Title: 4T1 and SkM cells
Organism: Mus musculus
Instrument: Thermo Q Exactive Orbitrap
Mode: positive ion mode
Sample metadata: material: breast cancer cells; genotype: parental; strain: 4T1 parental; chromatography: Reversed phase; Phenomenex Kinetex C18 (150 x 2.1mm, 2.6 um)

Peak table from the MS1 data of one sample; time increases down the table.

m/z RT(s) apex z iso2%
411.303 114 3.1e4 - -
346.259 114 3.1e4 - -
193.122 114 3.0e4 - -
406.279 114 3.0e4 - -
83.034 114 2.5e4 - -
544.339 114 3.3e5 1 -
95.060 114 1.5e5 - -
155.107 114 1.3e5 - -
85.067 114 1.3e5 - -
252.217 114 1.2e5 - -
207.159 114 1.0e5 - -
186.222 114 6.9e4 - -
391.247 114 6.7e4 - -
272.185 114 6.5e4 - -
80.948 114 5.6e4 - -
150.113 114 5.3e4 - -
390.284 114 5.0e4 - -
388.269 114 4.7e4 - -
227.127 114 4.5e4 - -
397.324 114 3.7e4 - -
119.090 114 3.1e4 - -
225.148 114 2.9e4 - -
215.128 114 2.8e4 - -
243.159 114 2.5e4 - -
329.243 114 1.7e5 - -
373.269 114 9.7e4 - -
387.248 114 7.8e4 - -
211.169 114 5.9e4 - -
111.080 114 3.7e4 - -
480.307 114 3.2e4 - -
118.050 114 2.7e4 - -
134.032 114 2.3e4 - -
149.060 115 4.1e5 - -
233.078 115 3.9e5 - -
140.011 115 2.4e5 - -
211.096 115 1.4e5 - -
288.180 115 6.0e4 - -
325.937 115 5.1e4 - -
171.138 115 3.6e4 - -
444.295 115 3.6e4 - -
284.185 115 3.4e4 - -
203.933 115 3.4e4 - -
318.300 115 2.2e5 1 -
337.209 115 2.2e5 - -
522.355 115 1.2e5 1 -
330.336 115 8.7e4 - -
155.047 115 8.3e4 - -
130.123 115 7.0e4 - -
83.040 115 5.5e4 - -
524.370 115 5.1e4 - -
132.056 115 4.9e4 - -
162.907 115 4.8e4 - -
290.232 115 4.3e4 - -
343.266 115 4.3e4 - -
106.086 115 4.0e4 - -
139.123 115 3.5e4 - -
167.576 115 3.1e4 - -
262.201 115 2.9e4 - -
228.232 115 2.5e4 - -
199.169 115 2.2e4 - -
276.217 115 4.6e5 - -
216.196 115 2.5e5 - -
298.199 115 9.1e4 - -
320.243 115 9.0e4 - -
285.141 115 8.7e4 - -
129.127 115 5.0e4 - -
288.216 115 4.1e4 - -
374.290 115 3.8e4 - -
254.247 115 3.6e4 - -
252.174 115 2.9e4 - -
300.217 115 2.9e4 - -
342.226 115 2.6e4 - -
98.060 115 2.3e4 - -
268.103 115 2.2e4 - -
154.142 115 2.1e4 - -
346.331 116 3.7e5 1 -
302.305 116 3.7e5 1 -
337.237 116 2.7e5 1 -
245.222 116 2.1e5 - -
319.226 116 1.7e5 - -
318.227 116 1.2e5 - -
222.146 116 8.7e4 - -
450.269 116 8.7e4 - -
390.357 116 6.8e4 - -
346.222 116 5.7e4 - -
179.064 116 5.6e4 - -
372.274 116 4.9e4 - -
377.229 116 4.3e4 - -
201.149 116 3.9e4 - -
362.217 116 3.6e4 - -
330.246 116 3.0e4 - -
281.247 116 3.0e4 - -
133.063 116 3.0e4 - -
836.615 116 2.8e4 - -
255.159 116 2.6e4 - -
374.363 116 2.3e4 - -
350.290 116 3.6e5 - -
198.185 116 2.5e5 - -
152.016 116 1.8e5 - -
258.279 116 1.8e5 1 -
180.175 116 1.4e5 - -
245.175 116 6.4e4 - -
208.169 116 6.4e4 - -
390.248 116 6.2e4 - -
300.289 116 5.5e4 - -
163.148 116 5.3e4 - -
542.352 116 4.6e4 - -
181.159 116 4.5e4 - -
732.608 116 4.2e4 - -
214.122 116 4.2e4 - -
83.077 116 3.9e4 - -
327.180 116 3.7e4 - -
368.425 116 2.4e4 - -
102.074 116 2.3e4 - -
394.316 116 6.5e4 - -
213.112 116 3.3e4 - -
335.221 117 3.9e5 1 -
317.211 117 1.9e5 1 -
299.200 117 6.5e4 - -
83.042 117 2.9e4 - -
73.065 117 1.7e4 - -
502.292 117 1.7e4 - -
407.847 117 1.7e4 - -
302.196 117 1.7e5 - -
133.033 117 3.3e4 - -
312.251 117 2.8e4 - -
332.279 117 2.2e4 - -
508.375 117 1.4e4 - -
763.595 117 1.1e4 - -
520.339 117 8.9e4 1 -
315.177 117 6.9e4 - -
528.364 117 6.4e4 - -
83.082 117 4.7e4 - -
288.253 117 4.1e4 - -
570.355 117 3.5e4 - -
453.189 117 2.5e4 - -
188.128 117 2.2e4 - -
106.053 117 2.0e4 - -
327.271 117 2.0e4 - -
332.331 117 1.8e4 - -
445.185 117 1.7e4 - -
269.211 117 1.5e4 - -
794.604 117 1.4e4 - -
334.295 118 4.8e5 1 -
734.569 118 3.6e5 1 11
158.190 118 2.4e5 - -
786.600 118 2.4e5 1 -
370.258 118 1.5e5 - -
813.684 118 1.3e5 1 18
431.206 118 1.2e5 1 -
448.233 118 9.7e4 1 -
151.112 118 8.5e4 - -
810.600 118 7.4e4 1 -
476.263 118 6.7e4 1 -
184.206 118 5.3e4 - -
260.222 118 4.9e4 - -
375.214 118 4.5e4 - -
356.278 118 3.9e4 - -
782.567 118 3.8e4 1 -
378.321 118 3.7e4 - -
746.604 118 3.5e4 - -
756.550 118 3.3e4 - -
789.617 118 3.1e4 - -
258.170 118 2.8e4 - -
316.212 118 2.7e4 - -
758.569 118 2.6e4 - -
137.132 118 2.5e4 - -
398.340 118 2.4e4 - -
256.190 118 2.2e4 - -
366.306 118 2.1e4 - -
341.251 118 1.9e4 - -
187.130 118 1.8e4 - -
83.007 118 1.7e4 - -
837.618 118 1.6e4 - -
372.347 118 1.3e4 - -
398.290 118 4.5e4 - -
372.274 118 4.0e4 - -
364.269 118 4.0e4 - -
787.665 118 1.8e4 - -
276.217 118 8.8e4 - -
99.080 118 2.1e4 - -
214.180 119 3.1e5 1 -
259.238 119 6.2e4 - -
133.101 119 4.6e4 - -
244.227 119 3.6e4 - -
240.195 119 2.4e4 - -
197.154 119 2.4e4 - -
215.164 119 1.7e4 - -
179.143 119 1.7e4 - -
295.226 119 1.2e5 1 -
144.138 119 1.1e5 - -
731.606 119 9.0e4 - -
227.164 119 5.9e4 - -
258.206 119 5.7e4 - -
788.613 119 5.5e4 - -
474.269 119 3.6e4 - -
407.346 119 3.4e4 - -
339.178 119 2.5e4 - -
447.200 119 2.4e4 - -
344.316 119 2.2e4 - -
744.589 119 2.2e4 - -
357.301 119 2.0e4 - -
267.185 119 1.7e4 - -
153.127 119 1.6e4 - -
230.175 119 1.5e4 - -
282.910 119 1.5e4 - -
183.989 119 1.3e4 - -
316.284 119 1.3e4 - -
271.226 119 1.2e4 - -
816.700 119 1.1e4 - -
733.612 119 9.9e3 - -
747.608 119 9.2e3 - -
332.206 119 8.4e3 - -
309.205 119 7.5e3 - -
331.248 120 2.4e5 1 -
322.186 120 2.0e5 - -
277.128 120 1.0e5 - -
299.110 120 9.8e4 - -
353.230 120 7.8e4 - -
762.591 120 5.9e4 - -
313.237 120 5.4e4 - -
350.217 120 3.3e4 - -
348.274 120 1.8e4 - -
366.263 120 1.8e4 - -
130.035 120 7.6e3 - -
163.112 120 6.1e4 - -
376.305 120 4.2e4 - -
346.249 120 1.5e4 - -
838.627 120 9.6e3 - -
788.672 120 7.6e3 - -
128.143 120 6.0e3 - -
239.118 120 3.0e4 - -
199.169 120 1.6e4 - -
316.248 120 1.5e4 - -
345.242 120 7.8e3 - -
149.023 121 1.5e5 - -
223.096 121 9.3e4 - -
190.050 121 3.4e4 - -
271.144 121 1.6e4 - -
363.253 121 1.2e4 - -
271.190 121 1.1e4 - -
181.159 121 8.0e3 - -
314.232 121 7.0e3 - -
812.542 121 7.0e3 - -
286.237 121 6.4e3 - -
163.075 121 1.3e5 - -
261.109 121 1.3e5 - -
239.127 121 9.7e4 - -
136.022 121 5.2e4 - -
284.185 121 3.5e4 - -
184.170 121 1.9e4 - -
446.217 121 1.4e4 - -
133.033 121 9.9e3 - -
474.248 121 9.9e3 - -
270.205 121 8.6e3 - -
121.974 121 8.5e3 - -
809.585 121 7.8e3 - -
151.148 121 7.5e3 - -
366.808 121 7.1e3 - -
469.182 121 5.7e3 - -
200.071 121 4.9e3 - -
254.190 121 4.0e3 - -
84.057 122 2.5e5 - -
104.107 122 2.3e5 - -
272.222 122 7.7e4 - -
85.067 122 3.2e4 - -
223.169 122 2.4e4 - -
269.201 122 2.4e4 - -
158.964 122 1.4e4 - -
94.065 122 1.3e4 - -
232.190 122 1.3e4 - -
106.950 122 9.3e3 - -
96.922 122 8.5e3 - -
113.107 122 7.8e3 - -
369.225 122 6.0e3 - -
69.070 122 5.7e3 - -
250.177 122 2.6e5 1 -
273.253 122 2.4e5 1 -
211.169 122 7.0e4 - -
193.159 122 6.7e4 - -
175.148 122 4.2e4 - -
229.180 122 3.9e4 - -
448.245 122 2.3e4 - -
272.185 122 1.2e4 - -
183.174 122 8.1e3 - -
757.554 122 7.0e3 - -
279.232 122 4.9e3 - -
260.222 122 2.3e5 - -
387.180 122 1.4e5 - -
304.248 122 1.4e5 - -
404.206 122 1.2e5 - -
409.162 122 7.0e4 - -
255.159 122 6.1e4 - -
202.180 122 3.2e4 - -
300.217 122 2.6e4 - -
348.274 122 2.6e4 - -
502.301 122 2.0e4 - -
525.374 122 8.7e3 - -
174.185 122 6.0e3 - -
346.259 122 6.0e3 - -
489.248 123 5.2e4 - -
297.133 123 5.0e4 1 -
177.164 123 3.3e4 - -
316.212 123 2.2e4 - -
381.311 123 7.1e3 - -
331.247 123 6.5e4 - -
91.054 123 1.2e4 - -
299.149 124 3.1e5 1 -
453.167 124 2.8e5 1 7
281.138 124 2.6e5 - -
135.080 124 2.4e5 - -
165.076 124 9.6e4 - -
119.083 124 7.5e4 1 -
397.200 124 4.5e4 - -
295.117 124 3.9e4 - -
133.065 124 2.7e4 - -
107.085 124 2.5e4 - -
132.081 124 1.9e4 - -
192.138 124 1.6e4 - -
216.196 124 1.5e4 - -
147.065 124 1.4e4 - -
505.180 124 1.4e4 - -
129.054 124 1.4e4 - -
518.310 124 1.3e4 - -
495.152 124 1.0e4 1 25
255.582 124 7.2e3 - -
85.028 124 6.0e3 - -
279.122 124 5.2e3 - -
277.106 124 4.3e3 - -
516.295 124 4.3e3 - -
69.032 124 4.0e3 - -
231.120 124 3.8e3 - -
283.143 124 2.5e3 - -
69.033 124 4.7e3 - -
862.435 124 4.4e3 - -
278.093 124 3.8e3 - -
431.206 125 7.2e4 - -
225.196 125 2.0e4 - -
448.232 125 1.7e4 1 -
253.179 125 3.7e3 - -
83.085 125 3.0e3 - -
768.589 125 2.2e3 - -
124.039 125 1.9e3 - -
242.211 125 9.1e3 - -
411.180 125 5.1e3 - -
169.159 125 3.7e3 - -
809.586 125 2.1e3 - -
846.442 126 3.6e5 1 -
531.273 126 2.2e5 1 -
851.397 126 9.3e4 1 -
304.248 126 1.5e4 - -
211.169 126 1.2e4 - -
474.248 126 1.2e4 - -
171.138 126 8.8e3 - -
497.126 126 6.4e3 - -
120.025 126 2.3e3 - -
255.195 126 8.6e3 - -
146.118 126 3.5e3 - -
300.253 126 3.5e3 - -
298.245 126 2.1e3 - -
193.159 126 1.6e3 - -
172.170 127 2.1e5 1 -
383.259 127 1.9e3 - -
443.206 127 1.6e4 - -
87.092 127 1.9e3 - -
141.139 127 1.9e3 - -
202.086 127 1.8e3 - -
113.017 127 1.7e3 - -
132.035 128 3.4e3 - -
209.190 128 3.1e3 - -
256.227 128 3.3e4 - -
251.200 128 3.0e3 - -
239.200 128 2.0e3 - -
84.057 129 2.6e4 - -
474.248 129 8.5e3 - -
502.279 129 6.2e3 - -
457.222 129 5.9e3 - -
104.024 129 3.2e3 - -
329.268 129 3.1e3 - -
268.227 129 2.8e3 - -
339.251 129 2.1e3 - -
146.081 129 2.0e3 - -
282.251 129 1.6e3 - -
307.188 129 3.4e4 - -
302.232 129 2.7e4 1 -
337.105 129 1.4e4 - -
285.206 129 1.2e4 - -
330.264 129 7.9e3 - -
323.162 129 5.9e3 - -
417.261 129 2.6e3 - -
128.143 129 2.0e3 - -
250.178 129 1.8e3 - -
157.170 129 1.7e3 - -
281.174 129 1.7e3 - -
303.193 129 1.6e3 - -
367.332 130 2.1e4 - -
233.111 130 7.7e3 - -
281.081 130 6.6e3 - -
198.185 130 4.1e3 - -
329.231 130 4.1e3 - -
